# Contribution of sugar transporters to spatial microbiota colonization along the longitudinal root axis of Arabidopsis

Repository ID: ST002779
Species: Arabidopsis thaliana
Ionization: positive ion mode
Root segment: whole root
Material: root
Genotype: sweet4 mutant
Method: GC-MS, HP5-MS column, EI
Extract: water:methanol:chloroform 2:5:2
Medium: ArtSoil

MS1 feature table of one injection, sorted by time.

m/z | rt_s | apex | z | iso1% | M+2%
243.1 | 1480 | 4.4e3 | - | - | -
230.1 | 1480 | 2.1e3 | - | - | -
324.9 | 1480 | 2.0e3 | - | - | -
305.1 | 1480 | 1.9e3 | - | - | -
271.1 | 1481 | 5.9e3 | 1 | 30 | -
155.0 | 1481 | 1.9e3 | - | - | -
452.2 | 1481 | 2.5e3 | - | - | -
143.0 | 1481 | 2.0e3 | - | - | -
97.0 | 1481 | 3.0e3 | - | - | -
219.1 | 1496 | 7.9e3 | 1 | 23 | -
179.0 | 1496 | 6.8e3 | - | - | -
99.1 | 1496 | 2.3e3 | - | - | -
203.0 | 1496 | 2.1e3 | - | - | -
236.1 | 1497 | 8.2e3 | - | - | -
192.0 | 1497 | 5.5e3 | - | - | -
71.1 | 1497 | 5.0e3 | - | - | -
238.1 | 1497 | 3.9e3 | - | - | -
97.0 | 1497 | 3.8e3 | - | - | -
237.0 | 1497 | 3.3e3 | - | - | -
180.0 | 1497 | 1.8e3 | - | - | -
488.4 | 1497 | 4.3e3 | 1 | 33 | 14
85.1 | 1497 | 4.2e3 | - | - | -
129.0 | 1528 | 5.6e3 | - | - | -
97.0 | 1541 | 3.0e3 | - | - | -
222.1 | 1550 | 4.2e3 | - | - | -
369.1 | 1550 | 3.2e3 | - | - | -
355.1 | 1550 | 1.3e4 | 1 | 38 | 26
429.1 | 1550 | 8.7e3 | 1 | 46 | 30
295.1 | 1550 | 5.3e3 | 1 | 33 | -
342.0 | 1550 | 2.4e3 | - | - | -
221.1 | 1550 | 1.6e4 | - | - | -
503.1 | 1550 | 3.4e3 | 1 | 47 | -
223.0 | 1550 | 2.6e3 | 1 | 26 | -
415.0 | 1550 | 2.1e3 | - | - | -
66.1 | 1552 | 3.6e3 | - | - | -
316.2 | 1555 | 5.6e3 | - | - | -
175.1 | 1556 | 2.8e3 | - | - | -
219.0 | 1593 | 4.0e3 | - | - | -
576.5 | 1593 | 2.7e3 | 1 | 47 | 22
183.1 | 1600 | 2.2e3 | - | - | -
